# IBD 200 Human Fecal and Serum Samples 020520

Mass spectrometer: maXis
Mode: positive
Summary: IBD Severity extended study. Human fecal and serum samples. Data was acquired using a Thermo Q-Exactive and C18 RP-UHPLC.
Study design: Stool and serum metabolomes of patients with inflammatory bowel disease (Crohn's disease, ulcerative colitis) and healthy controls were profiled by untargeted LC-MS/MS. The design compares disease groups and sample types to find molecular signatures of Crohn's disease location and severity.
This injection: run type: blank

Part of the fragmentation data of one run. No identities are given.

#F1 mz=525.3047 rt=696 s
181.086 177
223.091 113
237.109 172
279.120 100
295.158 99
459.208 100
465.247 99
522.590 886
523.223 207
523.266 999
523.600 410

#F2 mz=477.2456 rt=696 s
107.966 52
123.050 53
160.977 58
185.152 50
327.179 51
387.200 65
419.193 70
475.189 52
475.325 999

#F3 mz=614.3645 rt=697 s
123.042 245
295.121 137
309.165 111
327.142 103
430.008 103
481.254 224
610.333 118
611.331 999
612.308 118
612.358 158

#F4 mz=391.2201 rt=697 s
221.112 607
223.094 517
325.123 526
333.140 678
333.168 999
389.227 687
389.259 678

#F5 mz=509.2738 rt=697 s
103.036 487
123.039 999
137.056 419
165.087 494
195.095 444
209.071 450
219.092 561
223.094 438
279.154 401
327.173 364
331.185 389
371.177 487
387.197 456
423.221 364
438.243 586
439.236 376
447.216 500
463.256 352
506.248 549
507.190 413
507.250 876
507.289 715

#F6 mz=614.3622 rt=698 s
123.041 200
137.055 130
181.086 155
211.094 219
226.951 221
236.097 147
237.104 122
253.110 113
339.153 140
406.188 114
481.219 122
610.337 124
611.337 999
612.325 365
612.433 126

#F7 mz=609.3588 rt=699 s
133.084 176
148.980 140
209.077 154
235.131 223
283.255 140
337.157 142
405.226 173
606.266 168
607.322 999

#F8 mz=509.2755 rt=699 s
124.090 209
158.960 153
168.977 146
205.047 220
226.948 176
234.122 161
239.976 151
253.107 171
265.103 230
307.151 166
335.186 207
351.179 238
442.218 166
447.224 169
506.252 156
507.244 999
507.300 192

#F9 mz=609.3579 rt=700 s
82.948 249
132.985 295
295.150 291
311.151 282
376.225 244
483.254 240
606.360 379
607.315 999
607.395 270

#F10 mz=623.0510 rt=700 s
123.042 123
293.132 120
305.208 104
307.183 113
309.125 111
323.143 102
337.161 99
347.173 99
351.959 120
393.975 137
415.976 125
433.227 104
455.974 114
477.984 264
540.001 999
541.005 324
558.017 116
619.375 116
619.836 99
620.347 99
621.397 196

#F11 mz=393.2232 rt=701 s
90.974 224
191.066 209
221.114 250
279.156 270
305.172 186
335.190 194
391.202 999

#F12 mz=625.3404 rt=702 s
64.978 34
123.042 38
167.999 38
223.090 32
373.125 33
393.972 34
475.991 46
539.999 124
540.997 43
558.002 43
622.024 999
622.442 37
623.028 306
623.312 72
623.426 34

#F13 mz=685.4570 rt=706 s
226.949 999
239.087 579
267.119 542
646.439 579

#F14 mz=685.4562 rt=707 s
265.139 729
428.238 709
449.223 639
485.281 569
617.022 739
683.365 999
683.627 569

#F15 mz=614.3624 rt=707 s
175.034 282
181.081 244
197.080 325
226.949 325
235.140 261
237.106 523
253.105 270
297.134 325
309.170 417
611.336 999
612.343 544

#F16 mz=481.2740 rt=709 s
113.962 157
162.996 170
176.076 170
177.088 212
201.244 163
209.076 191
237.105 351
307.148 149
363.185 160
393.269 197
421.218 155
479.242 999

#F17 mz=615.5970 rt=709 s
64.977 44
117.961 66
211.099 80
243.128 44
295.109 58
325.112 63
367.170 66
441.204 55
612.331 76
612.836 51
613.285 72
613.336 999
613.529 102

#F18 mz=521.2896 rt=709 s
90.976 160
123.041 343
175.035 166
177.094 134
181.083 261
221.111 155
237.109 237
357.203 127
463.260 130
463.329 181
481.252 177
519.254 999
519.341 186

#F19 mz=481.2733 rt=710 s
123.049 238
125.021 229
148.962 175
179.065 342
195.099 294
231.107 178
235.093 184
235.132 190
237.105 345
251.082 187
251.119 274
264.123 232
281.135 178
295.152 285
307.157 190
352.182 175
479.246 999

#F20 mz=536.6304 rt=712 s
90.976 341
123.040 388
158.968 196
179.065 267
191.029 159
205.078 169
209.074 156
237.112 322
249.114 169
265.145 212
267.114 172
281.296 212
282.274 999
283.278 433
284.331 502
299.084 151
299.296 204
325.166 169
355.166 156
477.239 201
508.234 153
534.340 217

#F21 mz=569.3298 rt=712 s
95.086 222
123.039 281
124.088 271
177.085 257
223.057 274
237.109 232
284.292 274
311.290 204
325.160 264
566.610 222
567.292 999

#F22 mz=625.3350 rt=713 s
123.041 32
297.089 35
353.156 32
393.967 35
475.998 33
539.998 102
541.000 42
558.012 32
622.021 999
623.023 328

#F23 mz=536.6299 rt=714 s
103.012 106
107.967 148
109.065 96
123.040 244
158.964 108
166.088 125
237.108 100
249.106 125
256.264 178
267.114 100
277.130 108
279.120 186
281.296 199
282.279 999
284.329 159
299.299 146
319.115 96
467.227 112
534.285 93

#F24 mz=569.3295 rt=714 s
90.975 413
123.046 490
132.984 452
137.058 522
158.962 903
181.079 560
239.083 394
279.126 420
295.142 782
311.293 413
504.305 369
566.615 611
567.292 999

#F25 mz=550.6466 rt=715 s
123.039 612
179.071 701
209.072 686
251.129 596
279.157 589
324.152 522
393.228 432
395.274 425
481.260 999
482.262 582
547.338 984
547.578 455
548.393 432

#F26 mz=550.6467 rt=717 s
123.042 386
149.054 284
193.078 447
267.114 288
277.103 244
281.082 248
298.346 999
307.108 260
365.196 248
481.249 695
516.270 260
547.347 321
547.576 231
548.339 496
548.606 341

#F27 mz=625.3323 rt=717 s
193.081 33
351.957 36
393.966 81
455.989 47
475.988 60
477.983 50
539.992 185
558.007 74
622.023 999
623.024 256
623.317 35

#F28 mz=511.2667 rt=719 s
123.044 53
158.961 71
163.071 57
175.031 52
181.077 56
184.980 52
209.077 71
223.097 57
237.107 82
256.262 109
267.118 71
283.258 56
323.145 63
325.125 70
451.264 62
471.027 56
508.268 54
508.322 67
508.577 335
509.250 999
509.584 320

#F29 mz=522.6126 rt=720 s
158.969 351
197.083 410
237.112 464
239.093 761
267.115 383
351.183 346
405.225 340
519.258 999
520.257 529

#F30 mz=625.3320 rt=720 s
267.117 34
475.991 33
477.978 34
540.004 128
541.009 35
558.006 52
622.022 999
623.028 290
623.335 39

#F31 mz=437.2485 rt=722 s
90.976 196
123.042 309
162.999 219
183.075 166
188.101 213
231.094 166
249.101 202
333.188 180
377.176 194
435.220 999
435.301 163

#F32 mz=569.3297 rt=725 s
64.976 551
90.974 340
107.966 349
158.961 527
166.092 349
209.075 315
226.948 610
249.114 330
283.157 300
323.175 280
481.253 330
566.610 443
567.242 472
567.293 999
567.426 345

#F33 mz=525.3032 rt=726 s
64.976 146
90.976 178
107.967 144
123.078 159
137.056 109
156.985 107
187.995 189
210.083 114
218.920 120
249.120 158
297.142 112
319.000 139
343.278 109
494.260 471
509.411 154
522.593 999
523.273 459
523.600 353

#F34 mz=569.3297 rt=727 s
64.978 194
90.979 211
107.966 214
158.963 525
200.956 165
216.926 226
226.948 779
230.957 188
309.131 180
311.296 226
538.293 180
567.294 999
567.630 254

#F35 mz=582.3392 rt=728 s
80.948 305
90.976 330
150.998 267
158.961 284
216.922 468
218.913 242
226.954 719
237.003 247
237.105 376
579.296 238
579.362 414
580.322 999

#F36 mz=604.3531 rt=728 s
200.948 338
206.895 333
216.923 999
218.919 288
226.952 393
233.180 298
329.155 582
601.312 433
602.478 363

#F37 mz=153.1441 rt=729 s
67.044 167
79.054 262
81.057 222
96.081 973
98.085 753
107.071 455
108.078 209
111.090 999
112.100 222
125.107 829
137.111 358

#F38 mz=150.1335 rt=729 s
69.069 94
79.055 62
92.049 81
93.059 59
94.064 70
96.079 261
97.077 53
98.086 201
106.064 430
107.073 999
111.092 159
118.064 137
120.083 88
121.086 62
122.097 325
123.092 100
124.102 89
125.105 154
134.097 68
135.090 63
135.108 74
137.108 122

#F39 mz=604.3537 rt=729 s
200.952 999
216.919 557
226.949 694
336.924 616
453.261 407
469.808 377
540.887 347
581.310 730
581.979 353
601.314 599
601.657 563
601.993 718
602.486 473

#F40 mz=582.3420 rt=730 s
216.929 386
218.918 312
226.950 646
243.940 501
258.926 227
376.058 241
565.630 308
580.309 639
580.636 999
